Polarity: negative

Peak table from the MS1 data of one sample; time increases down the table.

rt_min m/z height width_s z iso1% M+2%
11.09 263.174 4.1e0 5 - - -
11.10 100.928 2.4e1 6 - - -
11.11 337.205 9.1e0 5 - - -
11.13 134.895 2.5e1 4 - - -
11.13 151.875 7.1e0 8 - - -
11.13 146.932 7.1e0 4 - - -
11.14 172.828 2.1e1 4 - - -
11.15 114.934 1.2e1 8 - - -
11.15 144.917 1.1e1 3 - - -
11.15 179.841 1.1e1 7 - - -
11.15 118.901 3.9e0 4 - - -
11.16 195.811 4.2e1 9 - - -
11.17 170.833 2.5e1 9 - - -
11.17 164.841 1.0e1 4 - - -
11.17 177.855 7.0e0 4 - - -
11.17 423.248 6.1e0 4 - - -
11.17 418.949 5.1e0 5 - - -
11.17 143.981 5.1e0 7 - - -
11.19 151.873 9.1e0 3 - - -
11.19 135.897 7.1e0 5 - - -
11.20 117.929 2.8e1 5 - - -
11.20 206.826 9.1e0 4 - - -
11.20 173.870 9.1e0 6 - - -
11.20 127.869 2.2e1 10 - - -
11.20 337.209 1.1e1 6 - - -
11.20 421.242 3.0e0 5 - - -
11.21 207.836 1.5e1 4 - - -
11.22 137.007 3.6e1 26 - - -
11.22 160.840 3.0e1 5 - - -
11.22 172.863 1.6e1 4 - - -
11.24 206.969 1.5e1 5 - - -
11.25 172.831 2.2e1 10 - - -
11.25 146.935 1.1e1 8 - - -
11.26 141.868 1.6e1 9 - - -
11.26 102.948 1.4e1 5 - - -
11.26 103.921 1.4e1 8 - - -
11.27 297.156 2.1e1 6 - - -
11.27 618.964 1.0e1 5 - - -
11.28 339.198 2.4e1 7 - - -
11.28 164.840 1.1e1 4 - - -
